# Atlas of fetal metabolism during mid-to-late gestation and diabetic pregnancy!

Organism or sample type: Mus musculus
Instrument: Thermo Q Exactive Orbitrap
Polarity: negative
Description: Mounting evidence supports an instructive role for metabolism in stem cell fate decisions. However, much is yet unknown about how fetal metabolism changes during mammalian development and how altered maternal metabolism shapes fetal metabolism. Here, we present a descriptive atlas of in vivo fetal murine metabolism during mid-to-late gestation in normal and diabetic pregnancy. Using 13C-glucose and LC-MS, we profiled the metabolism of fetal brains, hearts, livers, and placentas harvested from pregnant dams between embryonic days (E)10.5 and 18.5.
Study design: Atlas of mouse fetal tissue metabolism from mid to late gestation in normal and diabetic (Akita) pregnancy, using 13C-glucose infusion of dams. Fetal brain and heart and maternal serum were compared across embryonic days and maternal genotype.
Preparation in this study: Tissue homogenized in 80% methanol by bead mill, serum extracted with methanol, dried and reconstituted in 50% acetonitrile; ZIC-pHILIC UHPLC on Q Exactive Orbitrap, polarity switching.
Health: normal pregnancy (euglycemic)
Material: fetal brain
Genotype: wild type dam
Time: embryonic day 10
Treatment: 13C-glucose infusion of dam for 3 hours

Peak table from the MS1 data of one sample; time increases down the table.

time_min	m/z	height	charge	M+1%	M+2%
13.79	378.8424	1.8e4	-	-	-
13.79	358.8494	1.8e4	-	-	-
13.79	276.8469	1.4e4	-	-	-
13.79	278.8709	1.4e4	-	-	-
13.79	280.8600	1.3e4	-	-	-
13.79	240.8953	1.2e4	-	-	-
13.79	138.9309	1.2e4	-	-	-
13.79	294.8486	1.1e4	-	-	-
13.79	114.0181	8.5e3	-	-	-
13.79	320.8519	7.9e3	-	-	-
13.79	126.0547	7.6e3	-	-	-
13.86	282.8550	5.1e4	-	-	-
13.86	132.9829	2.2e4	-	-	-
13.86	300.8528	1.7e4	-	-	-
13.86	388.8910	1.7e4	-	-	-
13.86	322.8475	1.5e4	-	-	-
13.86	146.9196	1.5e4	-	-	-
13.86	380.8314	1.4e4	-	-	-
13.86	471.9608	1.3e4	-	-	-
13.86	316.8302	1.2e4	-	-	-
13.86	510.8745	8.6e3	-	-	-
13.86	166.0761	8.2e3	-	-	-
13.86	211.1441	7.4e3	-	-	-
13.97	358.8370	3.4e4	-	-	-
13.97	117.0394	1.4e4	-	-	-
13.97	184.9942	9.9e3	-	-	-
13.97	496.8358	7.9e3	-	-	-
13.97	150.0006	7.5e3	-	-	-
14.03	340.8390	1.3e5	-	-	-
14.03	158.9241	1.3e5	-	-	-
14.03	362.8213	3.9e4	-	-	-
14.03	184.9317	2.6e4	-	-	-
14.03	178.9141	2.5e4	-	-	-
14.03	484.8784	1.7e4	-	-	-
14.03	380.8190	1.6e4	-	-	-
14.03	320.8614	1.4e4	-	-	-
14.03	234.9254	1.3e4	-	-	-
14.03	438.8162	1.2e4	-	-	-
14.03	360.8259	1.1e4	-	-	-
14.03	186.9033	1.1e4	-	-	-
14.03	143.0112	1.0e4	-	-	-
14.03	218.8975	9.6e3	-	-	-
14.03	233.1023	8.0e3	-	-	-
14.03	180.9881	7.7e3	-	-	-
14.09	182.9355	8.3e4	-	-	-
14.09	182.9928	3.9e4	-	-	-
14.09	94.9690	1.6e4	-	-	-
14.09	184.9369	1.6e4	-	-	-
14.09	384.8033	1.5e4	-	-	-
14.09	438.8030	1.1e4	-	-	-
14.09	356.8038	9.9e3	-	-	-
14.15	190.9178	1.6e4	-	-	-
14.15	183.0027	8.0e3	-	-	-
14.21	182.9383	4.8e4	-	-	-
14.21	221.1813	9.7e3	-	-	-
14.21	141.0907	8.3e3	-	-	-
14.27	292.8911	1.0e4	-	-	-
14.32	408.9001	1.3e4	-	-	-
14.32	242.9777	1.1e4	-	-	-
14.32	265.1474	1.1e4	-	-	-
14.32	142.0860	9.3e3	-	-	-
14.32	166.0606	7.6e3	-	-	-
14.38	182.9562	6.9e4	-	-	-
14.38	268.0706	2.6e4	-	-	-
14.38	94.9765	1.0e4	-	-	-
14.38	210.9307	7.5e3	-	-	-
14.38	198.9234	7.3e3	-	-	-
14.44	182.9977	2.0e4	-	-	-
14.44	105.0179	7.4e3	-	-	-
14.50	235.9528	7.8e4	-	-	-
14.50	330.9128	1.3e4	-	-	-
14.50	330.8590	1.1e4	-	-	-
14.50	316.9107	7.9e3	-	-	-
14.56	398.8233	7.2e4	-	-	-
14.56	209.8921	2.2e4	-	-	-
14.56	198.9077	1.6e4	-	-	-
14.56	420.8053	1.5e4	-	-	-
14.56	416.8326	1.5e4	-	-	-
14.61	348.8605	1.4e4	-	-	-
14.61	127.0387	7.6e3	-	-	-
14.68	182.9872	5.9e4	-	-	-
14.68	330.9211	2.0e4	-	-	-
14.68	215.0463	1.1e4	-	-	-
14.68	356.8662	8.1e3	-	-	-
14.74	406.9014	1.3e5	1	24	-
14.74	256.8899	1.7e4	-	-	-
14.74	95.0037	1.6e4	-	-	-
14.74	166.0298	8.8e3	-	-	-
14.74	235.1808	7.6e3	-	-	-
14.79	134.9596	5.4e4	-	-	-
14.79	105.9345	2.6e4	-	-	-
14.79	316.8814	1.5e4	-	-	-
14.79	272.9161	1.3e4	-	-	-
14.85	392.8626	3.6e4	1	26	-
14.85	313.9303	1.6e4	-	-	-
14.85	350.8936	1.2e4	-	-	-
14.85	270.8924	1.1e4	-	-	-
14.85	156.9538	1.1e4	-	-	-
14.85	236.9524	9.6e3	-	-	-
14.91	252.9433	1.9e4	-	-	-
14.91	240.0216	1.2e4	-	-	-
14.91	120.0441	8.7e3	-	-	-
14.91	288.0696	8.4e3	-	-	-
14.97	251.9465	2.6e4	-	-	-
14.97	372.8755	1.8e4	-	-	-
14.97	430.8724	1.7e4	-	-	-
14.97	165.9421	1.4e4	-	-	-
14.97	371.9648	8.1e3	-	-	-
14.97	210.9252	7.9e3	-	-	-
14.97	113.0342	7.3e3	-	-	-
15.03	168.9476	1.5e4	-	-	-
15.03	232.9362	1.3e4	-	-	-
15.03	182.9422	1.2e4	-	-	-
15.03	156.9475	9.5e3	-	-	-
15.03	266.0375	9.1e3	-	-	-
15.03	166.0766	8.9e3	-	-	-
15.03	370.8419	8.8e3	-	-	-
15.03	165.9966	8.7e3	-	-	-
15.03	269.2116	8.5e3	-	-	-
15.08	158.9747	2.3e4	-	-	-
15.08	188.9534	2.0e4	-	-	-
15.08	315.8848	1.9e4	-	-	-
15.08	276.9256	1.5e4	-	-	-
15.08	354.9032	1.0e4	-	-	-
15.08	128.0703	8.5e3	-	-	-
15.08	430.8181	7.9e3	-	-	-
15.14	184.8951	2.3e4	-	-	-
15.14	212.9495	1.7e4	-	-	-
15.14	173.9688	1.1e4	-	-	-
15.14	232.9488	1.0e4	-	-	-
15.14	410.8348	9.9e3	-	-	-
15.14	213.1850	7.7e3	-	-	-
15.14	269.2480	7.4e3	-	-	-
15.20	329.9237	3.1e4	-	-	-
15.20	234.9317	1.6e4	-	-	-
15.20	287.8795	8.3e3	-	-	-
15.20	172.0967	8.2e3	-	-	-
15.25	185.0266	2.5e4	-	-	-
15.25	184.9296	1.1e4	-	-	-
15.25	183.1014	8.2e3	-	-	-
15.25	174.9732	7.9e3	-	-	-
15.32	314.8854	9.2e4	-	-	-
15.32	154.9584	5.0e4	-	-	-
15.32	414.8441	3.0e4	-	-	-
15.32	370.8920	9.4e3	-	-	-
15.32	447.9952	8.4e3	-	-	-
15.37	238.8907	1.9e4	-	-	-
15.37	238.9478	1.4e4	-	-	-
15.37	388.8531	1.4e4	-	-	-
15.37	370.8517	1.1e4	-	-	-
15.37	184.9943	7.9e3	-	-	-
15.37	146.9861	7.4e3	-	-	-
15.43	140.9642	1.3e5	1	14	17
15.43	123.9451	2.3e4	-	-	-
15.43	394.8588	1.4e4	-	-	-
15.43	436.8255	1.3e4	-	-	-
15.43	198.9485	1.3e4	-	-	-
15.43	292.9158	1.2e4	-	-	-
15.43	328.8868	1.2e4	-	-	-
15.43	420.8499	7.3e3	-	-	-
15.49	254.9184	1.4e5	-	-	-
15.49	152.9823	1.6e4	-	-	-
15.49	209.0896	7.2e3	-	-	-
15.54	100.0390	1.0e4	-	-	-
15.54	184.9256	7.4e3	-	-	-
15.60	154.9709	1.9e4	-	-	-
15.60	498.8265	1.1e4	-	-	-
15.60	112.9346	7.5e3	-	-	-
15.66	354.8779	6.0e4	-	-	-
15.66	255.9180	1.5e4	-	-	-
15.66	304.9194	1.0e4	-	-	-
15.72	182.9361	7.6e4	-	-	-
15.72	376.8598	3.8e4	-	-	-
15.72	300.9035	1.7e4	-	-	-
15.72	95.0038	1.5e4	-	-	-
15.72	322.8613	9.6e3	-	-	-
15.72	228.2041	7.1e3	-	-	-
15.77	336.8673	3.3e4	-	-	-
15.77	200.9408	2.1e4	-	-	-
15.77	224.9470	1.4e4	-	-	-
15.77	254.9307	1.1e4	-	-	-
15.77	392.8337	9.0e3	-	-	-
15.77	220.8863	8.4e3	-	-	-
15.83	189.9576	1.7e4	-	-	-
15.83	173.0807	1.0e4	-	-	-
15.83	120.9951	8.0e3	-	-	-
15.83	260.9288	7.9e3	-	-	-
15.83	245.9768	7.4e3	-	-	-
15.88	194.9513	1.0e5	-	-	-
15.88	234.9441	4.3e4	-	-	-
15.88	290.0287	3.6e4	-	-	-
15.88	276.9007	2.4e4	-	-	-
15.88	156.9507	1.4e4	-	-	-
15.88	542.7896	1.3e4	-	-	-
15.88	320.8644	1.2e4	-	-	-
15.88	316.0440	1.2e4	-	-	-
15.88	304.8599	1.1e4	-	-	-
15.88	192.9749	1.1e4	-	-	-
15.88	356.0002	9.2e3	-	-	-
15.88	327.9843	8.9e3	-	-	-
